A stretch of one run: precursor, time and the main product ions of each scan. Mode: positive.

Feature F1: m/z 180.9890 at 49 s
major [over 10%]:
48.010 82.968 97.995 100.926 101.001 113.940 114.855 131.001 131.996 167.080

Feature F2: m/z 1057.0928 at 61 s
major [over 10%]:
134.998 136.073 137.077 422.193 471.784 609.773 670.809 692.200 917.946 922.994 935.662 943.928 943.993 944.064 944.973 944.998 1011.992

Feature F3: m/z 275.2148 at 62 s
major [over 10%]:
56.078 126.126 131.045 132.940 151.972 185.122 187.139 194.971 195.936 216.936 234.970 256.894 259.952 263.220 272.910

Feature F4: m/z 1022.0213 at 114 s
major [over 10%]:
279.176 385.157 548.268 582.839 636.902 708.702 872.606 873.000 894.894 907.638 943.982 944.057 945.189 948.220
minor [up to 10%]:
947.240 948.870

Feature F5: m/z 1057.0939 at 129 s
major [over 10%]:
49.969 136.074 140.057 479.872 555.120 731.060 791.581 820.659 827.212 845.157 872.611 886.601 943.992 944.946 944.966 944.992 945.115 946.011 1029.950 1037.462
minor [up to 10%]:
768.679 938.537

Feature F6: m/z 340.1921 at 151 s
major [over 10%]:
68.965 76.879 99.056 103.055 113.073 114.050 114.938 123.141 125.064 144.086 157.097 158.104 185.905 227.131 229.055 232.906 252.934 253.117 254.898 256.266 281.843 323.229

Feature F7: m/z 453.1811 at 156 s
major [over 10%]:
94.868 103.055 149.139 150.911 159.091 160.103 174.109 200.084 202.130 215.078 249.920 266.092 312.274 321.963 346.876 347.076 362.172
minor [up to 10%]:
203.999 258.824 294.922

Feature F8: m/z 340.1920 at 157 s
major [over 10%]:
123.046 157.097 158.103
minor [up to 10%]:
52.001 58.907 91.108 99.054 114.055 121.061 143.080 144.105 146.918 149.059 192.091 241.126 253.116

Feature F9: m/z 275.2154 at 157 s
major [over 10%]:
69.929 111.148 126.126 152.935 195.071 216.941 234.951 273.210
minor [up to 10%]:
69.977

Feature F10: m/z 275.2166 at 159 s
major [over 10%]:
98.095 126.130 151.095 159.072 170.042 183.856 196.000 198.914 201.045 208.926 212.155 221.945 247.015 259.131
minor [up to 10%]:
142.121

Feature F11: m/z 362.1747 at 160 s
major [over 10%]:
124.066 148.105 150.078 173.920 186.929 205.920 213.942 222.934 236.846 237.030 251.967 271.862 275.105 280.855 295.019 306.114 310.830 315.119 321.996 324.210 332.015 343.039

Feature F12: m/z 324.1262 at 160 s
major [over 10%]:
138.092 140.911 144.107 144.918 147.094 158.104 160.928 163.796 169.925 182.931 196.034 203.925 216.942 220.932 251.102 278.990 281.960 293.086 303.019 305.008 311.001 319.018

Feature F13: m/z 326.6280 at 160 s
major [over 10%]:
89.096 103.091 144.913 146.918 150.113 158.923 159.902 160.923 164.061 185.046 186.098 226.053 234.055 260.983 261.991 262.935 268.186 285.030 296.003 304.030 309.015 313.025

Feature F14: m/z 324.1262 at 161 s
major [over 10%]:
95.044 135.090 140.914 144.062 159.929 166.917 182.924 200.935 228.059 235.067 236.980 250.967 257.998 261.987 263.936 275.194 281.960 283.992 291.015 299.958 309.041 319.013

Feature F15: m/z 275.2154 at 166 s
major [over 10%]:
52.030 90.106 112.916 126.129 127.129 129.020 129.072 130.887 134.946 153.038 174.953 182.902 204.987 230.938 234.950
minor [up to 10%]:
123.862 173.010 259.109

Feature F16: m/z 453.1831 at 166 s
major [over 10%]:
96.942 96.957 98.976 131.061 133.977 134.044 134.178 145.075 147.104 148.052 159.094 160.095 171.089 186.071 200.084 202.136 203.140 238.921 261.810 335.097 339.234 341.923

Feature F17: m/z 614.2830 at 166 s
major [over 10%]:
131.978 136.082 199.021 199.189 211.020 223.008 223.058 243.034 267.027 267.039 268.075 281.056 296.051 332.069 339.058 414.149 415.954 452.019 454.152 475.943 496.163 612.287

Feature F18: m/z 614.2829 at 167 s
major [over 10%]:
165.115 199.053 200.033 213.029 215.073 225.029 227.047 229.040 236.038 239.051 252.048 253.061 255.086 257.033 269.043 270.061 279.046 299.070 382.132 468.151 479.162 496.153

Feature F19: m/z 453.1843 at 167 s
major [over 10%]:
48.060 74.059 114.040 118.059 131.064 140.963 145.085 159.091 160.098 173.106 174.106 175.123 186.073 186.921 201.099 202.136 203.136 214.093 218.928 240.928 266.088 315.115

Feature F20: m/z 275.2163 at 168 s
major [over 10%]:
80.898 109.964 120.872 126.047 126.128 126.148 134.921 150.945
minor [up to 10%]:
98.090 124.111 127.128 198.923 250.862

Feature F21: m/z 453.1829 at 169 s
major [over 10%]:
56.959 113.070 126.096 132.065 142.019 144.047 145.076 157.090 159.092 173.076 173.105 186.068 201.090 202.132 203.139 209.007 215.072 229.109 231.126 267.958 294.899 339.216

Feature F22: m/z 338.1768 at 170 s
major [over 10%]:
92.897 99.056 105.018 114.056 125.083 127.052 143.086 146.986 149.061 155.081 155.945 157.093 158.105 162.967 167.150 183.935 189.148 205.072 224.959 234.900 293.077 295.083

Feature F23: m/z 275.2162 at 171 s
major [over 10%]:
46.956 92.943 110.903 126.128 127.130 159.990 216.939
minor [up to 10%]:
105.069 124.110 184.110 229.091 234.951 256.176

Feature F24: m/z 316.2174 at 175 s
major [over 10%]:
87.042 95.988 102.092 115.038 122.971 123.081 123.116 127.036 128.107 129.007 130.938 196.918 234.982
minor [up to 10%]:
103.095 108.096 117.069 118.040 154.007 170.995 180.087 241.887 245.052

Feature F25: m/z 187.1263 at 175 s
major [over 10%]:
59.075 69.964 102.048 104.066 106.112 114.120 115.055 115.969 116.063 117.052 117.070 118.063 118.974 128.054 133.078 145.069 146.102 147.082 158.095 171.092 172.101 185.109

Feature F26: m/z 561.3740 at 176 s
major [over 10%]:
102.090 103.093 110.022 122.101 133.984 139.104 154.077 157.105 165.097 191.097 198.900 201.122 202.124 209.044 243.133 244.132 319.238 379.898 415.200 443.237 448.206 528.874

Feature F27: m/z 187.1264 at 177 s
major [over 10%]:
91.054 103.054 115.054 116.057 117.068 118.066 128.057 129.069 130.063 132.081 142.066 143.071 144.082 146.097 159.095 159.912 168.079 170.088 171.091 172.095 185.107 187.124

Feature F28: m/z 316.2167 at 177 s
major [over 10%]:
91.055 102.093 103.098 110.974 114.966 123.121 136.087 169.985 198.085 228.119 256.891 260.060 296.161 297.039 302.109

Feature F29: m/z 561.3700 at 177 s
major [over 10%]:
100.040 100.985 102.092 112.956 136.980 137.103 144.102 156.104 156.943 165.101 165.966 201.121 202.128 243.133 244.131 307.904 319.230 339.983 401.227 443.240 495.604 531.867

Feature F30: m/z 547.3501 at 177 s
major [over 10%]:
92.884 128.032 128.106 144.101 154.082 171.110 183.115 187.111 201.123 230.924 243.134 244.121 282.917 304.241 304.963 305.224 319.238 341.688 401.227 409.168 463.709 547.344

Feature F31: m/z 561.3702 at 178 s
major [over 10%]:
102.092 144.103 154.087 165.104 183.111 201.124 202.127 243.133 244.135 319.235 361.243
minor [up to 10%]:
100.042 137.105 138.093 145.104 166.086 168.101 184.097 320.240 401.241 443.255 444.258

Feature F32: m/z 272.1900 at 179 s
major [over 10%]:
58.064 112.046 112.992 114.114 123.115 124.108 126.129 128.948 129.068 138.894 139.056 146.119 165.103 201.048 201.130 215.935 236.988 238.135 246.125 255.155
minor [up to 10%]:
105.944 197.956

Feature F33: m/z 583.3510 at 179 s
major [over 10%]:
153.036 183.109 194.071 221.126 223.105 265.118 283.127 284.128 294.142 323.126 323.203 383.223 384.229 423.220 424.228 465.226 480.255 483.243 484.243 485.247 523.307 524.321

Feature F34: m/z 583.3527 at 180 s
major [over 10%]:
183.110 195.087 210.102 221.123 223.106 252.138 279.214 283.126 284.121 297.128 323.208 366.164 383.225 384.225 422.243 423.223 466.266 480.266 483.244 484.245 485.255 523.320

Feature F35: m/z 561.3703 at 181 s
major [over 10%]:
102.093 138.091 144.102 165.102 201.124 202.126 243.135 244.137 319.231
minor [up to 10%]:
100.039 103.096 112.039 137.106 140.071 154.086 168.104 183.113 203.121 283.131 320.236 361.248 401.235

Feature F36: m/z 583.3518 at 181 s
major [over 10%]:
69.984 123.099 149.149 164.046 175.831 183.112 207.118 209.088 225.123 276.116 305.106 311.157 370.906 380.166 383.223 423.204 423.240 426.136 482.304 483.240 484.233 516.240

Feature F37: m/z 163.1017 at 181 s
major [over 10%]:
75.945 92.051 94.067 108.100 115.054 116.050 117.059 118.067 120.040 130.057 131.061 132.051 132.081 136.121 144.045 145.051 146.061 156.067 158.060 159.076 160.077 160.807

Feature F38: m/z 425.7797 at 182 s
major [over 10%]:
125.005 140.145 143.091 158.967 170.990 174.998 184.130 194.132 202.107 203.110 210.899 269.139 274.168 282.873 285.181 295.005 297.684 313.193 324.203 327.242 367.251 367.281

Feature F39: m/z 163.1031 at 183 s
major [over 10%]:
103.065 106.061 107.053 116.050 116.981 117.061 118.066 118.898 128.064 133.027 133.984 144.052 145.045 145.074 146.056 146.085 155.061 156.072 158.057 159.060 160.077 161.084

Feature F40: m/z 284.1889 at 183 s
major [over 10%]:
93.990 95.087 98.056 99.047 102.094 106.989 110.095 112.031 132.899 143.090 145.049 145.105 146.051 154.091 168.094 201.118 201.921 202.111 203.112 208.938 221.101 228.125

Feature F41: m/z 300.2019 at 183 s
major [over 10%]:
95.085 100.985 102.088 103.091 104.054 108.087 110.976 115.039 123.116 128.111 142.071 144.136 145.046 151.065 159.060 160.073 188.047 202.110 216.124 228.125 230.923 252.065

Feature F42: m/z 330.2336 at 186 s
major [over 10%]:
77.972 80.911 85.930 110.868 115.041 116.074 116.109 117.115 123.116 124.121 142.121 143.119 146.051 198.188 199.089 203.085 217.893 252.906 255.130 308.897 310.122 310.185

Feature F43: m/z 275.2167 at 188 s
major [over 10%]:
71.042 86.880 97.085 98.086 105.909 126.128 127.133 135.085 148.949 171.103 174.088
minor [up to 10%]:
107.016 111.065 141.008 150.090 154.064 199.117 212.019 226.203 234.954 235.953 256.129

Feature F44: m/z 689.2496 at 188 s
major [over 10%]:
75.044 100.007 164.107 168.099 184.956 249.081 254.992 287.009 288.025 335.156 346.213 351.059 352.015 353.022 354.026 355.017 370.023 371.010 375.026 409.131 569.132 571.124

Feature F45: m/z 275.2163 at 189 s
major [over 10%]:
98.109 106.063 112.048 124.110 125.993 126.128 126.170 127.130 150.923 154.064 162.926 196.076
minor [up to 10%]:
117.965 125.975 128.111 146.116 198.929 199.924 200.930 213.922 234.915

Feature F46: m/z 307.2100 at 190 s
major [over 10%]:
94.017 99.045 99.943 101.017 101.911 102.090 115.038 116.106 117.113 121.010 123.119 145.051 146.051 168.034 202.108 203.105 216.122 227.894 234.945 261.930 284.187 291.820

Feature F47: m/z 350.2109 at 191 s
major [over 10%]:
99.135 102.091 115.041 123.121 124.090 143.091 145.014 145.045 159.060 164.104 184.134 198.112 202.104 216.116 228.128 228.149 237.086 239.106 251.061 255.152 274.893 341.247

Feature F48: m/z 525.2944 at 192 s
major [over 10%]:
102.092 184.983 228.944 282.867 283.845 313.838 314.010 318.978 324.210 361.824 367.262 386.968 399.228 412.116 420.371 428.856 517.217

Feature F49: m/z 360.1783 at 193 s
major [over 10%]:
116.113 149.054 150.064 202.068 202.111 203.063 205.073 208.039 229.078 229.996 244.990 245.108 245.142 263.078 285.084 286.083 288.147 296.175 316.180 317.207 318.179 331.045

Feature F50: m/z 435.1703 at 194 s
major [over 10%]:
90.883 95.027 115.054 131.081 140.919 150.037 157.013 158.085 185.102 186.111 191.989 210.019 220.020 222.020 238.021 240.037 244.990 247.031 248.959 249.044 251.042 277.049

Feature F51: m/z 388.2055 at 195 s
major [over 10%]:
110.073 120.078 134.176 149.023 154.972 158.105 164.020 177.071 215.090 221.107 231.095 232.094 243.081 247.110 274.125 288.139 289.137 290.161 292.154 293.861 298.148 316.166

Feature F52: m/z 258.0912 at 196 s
major [over 10%]:
100.001 107.062 113.994 114.992 115.995 121.063 121.080 122.074 129.021 131.020 135.065 173.039 189.049 199.035 201.035 202.034 213.067 217.042 253.109
minor [up to 10%]:
109.979 192.055 219.049

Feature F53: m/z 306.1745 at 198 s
major [over 10%]:
93.072 93.110 120.058 121.028 121.063 124.113 125.121 129.102 134.977 162.056 165.075 202.071 202.113 202.932 212.921 254.151 257.120 262.162 290.140
minor [up to 10%]:
189.236 195.178

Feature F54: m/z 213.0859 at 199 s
major [over 10%]:
119.152 121.091 128.946 133.034 135.047 139.049 139.949 148.052 157.036 158.032 161.051 166.045 170.096 172.853 184.086 186.065 187.076 196.056 196.946 210.062 211.055 213.083

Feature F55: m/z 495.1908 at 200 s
major [over 10%]:
135.926 151.898 157.090 164.002 167.016 168.927 173.999 180.841 204.028 215.123 217.134 227.028 251.029 279.055 279.081 281.056 282.056 285.174 292.048 370.864 394.901 399.821

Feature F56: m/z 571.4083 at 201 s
major [over 10%]:
103.025 224.166 226.957 270.931 292.899 297.195 298.194 329.897 424.994 451.490
minor [up to 10%]:
163.028 206.992 287.141 300.320 315.201 341.236 374.853 387.842 393.210 435.908 507.280 568.352

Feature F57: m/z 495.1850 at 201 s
major [over 10%]:
93.077 123.982 126.126 136.003 150.098 159.087 163.997 184.978 193.052 209.003 217.137 218.136 227.015 237.000 275.218 276.202 277.142 279.055 281.055 282.064 287.036 369.271

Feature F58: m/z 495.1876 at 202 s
major [over 10%]:
83.068 126.129 137.901 145.067 156.949 157.033 161.095 165.005 202.204 209.001 217.098 217.135 218.133 218.158 252.041 253.027 277.042 279.058 281.051 297.058 376.883 416.110

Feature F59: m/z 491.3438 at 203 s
major [over 10%]:
98.009 126.127 127.128 136.064 160.951 161.102 165.007 167.073 175.003 217.135 218.138 219.147 256.030 257.063 275.213 276.223 279.056 305.249 312.852 324.820 350.873 356.026

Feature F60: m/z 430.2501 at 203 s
major [over 10%]:
102.094 115.041 123.118 159.067 216.120 217.131
minor [up to 10%]:
63.060 97.987 99.045 100.053 101.105 103.051 107.126 116.042 158.140 218.131 243.137 277.000 298.086 323.223 327.225 341.251

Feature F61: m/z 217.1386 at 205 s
major [over 10%]:
91.056 103.053 105.071 115.054 117.074 119.050 119.086 128.061 131.050 132.056 132.080 133.063 143.074 145.062 147.081 156.078 158.084 159.090 173.079 177.103 187.085 201.101

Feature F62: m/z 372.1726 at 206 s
major [over 10%]:
105.071 136.064 240.125 241.127
minor [up to 10%]:
63.072 103.054 107.074 109.116 124.126 142.000 160.920 162.010 177.119 240.274 301.902 329.027

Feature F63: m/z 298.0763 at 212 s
major [over 10%]:
82.090 101.961 103.003 114.033 127.070 132.045 135.044 136.039 137.024 142.027 145.043 154.022 160.039 160.068 162.052 170.023 172.111 172.875 180.034 188.033 198.040 282.191

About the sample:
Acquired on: maXis
Dose: 10 µM
Extract: methanol
Run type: standard
Project: NIH Pharmacologically Active Library
